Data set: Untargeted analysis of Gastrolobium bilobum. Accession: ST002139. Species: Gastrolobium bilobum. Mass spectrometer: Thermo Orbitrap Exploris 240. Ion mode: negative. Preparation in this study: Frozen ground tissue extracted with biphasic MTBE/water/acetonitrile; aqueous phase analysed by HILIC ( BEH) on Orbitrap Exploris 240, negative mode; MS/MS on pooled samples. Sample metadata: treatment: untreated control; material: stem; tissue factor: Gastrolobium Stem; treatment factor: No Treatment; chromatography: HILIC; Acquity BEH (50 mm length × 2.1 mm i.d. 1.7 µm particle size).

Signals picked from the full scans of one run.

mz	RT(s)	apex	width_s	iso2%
128.960	131	7.4e4	8	-
66.010	131	1.2e5	1	-
290.971	131	4.9e4	5	-
316.948	131	1.2e5	4	-
395.019	131	8.7e4	2	-
116.929	131	6.0e4	7	-
426.956	131	5.6e4	5	-
358.969	131	7.9e4	5	-
201.002	131	5.8e4	5	-
328.034	131	5.5e4	4	-
290.981	131	1.4e5	5	-
68.996	131	1.4e5	1	-
377.028	131	6.1e4	3	-
461.151	131	1.1e5	1	-
249.015	131	9.3e4	4	-
332.083	131	5.6e4	1	-
191.042	131	4.7e4	2	-
394.891	132	1.2e5	4	-
129.976	132	8.8e4	4	-
269.088	132	5.2e4	2	-
463.007	132	5.1e4	2	-
188.933	132	5.8e4	4	-
280.952	132	5.3e4	3	-
142.897	132	5.1e4	3	-
57.976	132	4.5e4	1	-
258.916	132	1.9e5	4	-
222.984	132	7.9e4	6	-
494.944	132	5.2e4	1	-
238.994	132	5.2e4	1	-
455.102	132	5.0e4	1	-
326.903	132	1.5e5	4	-
171.006	132	1.3e5	2	-
401.130	132	7.0e4	1	-
278.038	132	6.6e4	3	-
159.887	132	4.9e4	6	-
349.867	132	4.5e4	3	-
132.992	133	5.7e5	2	-
248.960	133	2.0e5	4	-
232.764	133	5.0e4	4	-
197.963	133	2.4e5	4	-
174.956	133	1.1e5	7	-
98.907	133	9.2e4	4	-
435.894	133	5.8e4	1	-
68.996	133	1.7e5	2	-
173.926	133	5.1e4	2	-
262.057	133	2.2e5	1	-
180.973	133	1.1e5	5	-
330.045	133	5.4e4	2	-
247.960	133	8.0e4	4	-
457.118	134	4.6e4	1	-
146.966	134	3.6e5	4	-
389.130	134	7.4e4	1	-
180.900	134	6.0e4	4	-
132.992	134	5.6e5	1	-
168.989	134	8.4e4	3	-
260.916	134	7.2e4	2	-
328.904	134	5.1e4	2	-
91.000	134	3.8e5	2	-
91.012	134	6.1e4	1	-
212.882	134	5.4e4	3	-
91.025	134	5.1e4	2	-
323.029	134	4.9e4	1	-
191.047	134	8.1e4	1	-
210.884	134	6.2e4	5	-
332.869	134	5.4e4	2	-
335.060	135	9.6e4	1	-
226.996	135	5.4e4	2	-
254.927	135	5.2e4	2	-
182.999	135	1.4e5	10	-
365.049	135	9.5e4	1	-
229.009	135	7.8e4	6	-
311.015	135	7.8e4	2	-
227.033	135	5.0e4	1	-
459.136	135	8.2e4	1	-
387.031	135	5.6e4	1	-
355.046	135	3.6e5	2	-
195.051	135	3.3e5	4	-
147.030	135	1.3e5	2	-
227.054	135	8.6e4	6	-
217.992	135	5.2e4	3	-
264.882	135	8.9e4	2	-
249.942	135	8.6e4	2	-
164.957	135	2.0e5	2	-
248.922	135	1.4e5	1	-
305.885	135	6.7e4	2	-
346.978	136	1.5e5	4	-
182.998	136	1.2e5	9	-
284.916	136	1.1e5	2	-
252.973	136	5.5e4	1	-
210.884	136	5.1e4	1	-
306.052	136	8.6e4	2	-
175.942	136	5.0e4	2	-
296.982	136	6.0e5	11	-
325.078	136	3.9e5	2	-
233.930	136	3.2e5	2	-
336.887	136	1.5e5	1	-
218.965	136	1.1e5	2	-
230.913	136	9.9e4	2	-
115.004	136	9.5e4	2	-
316.853	136	7.2e4	1	-
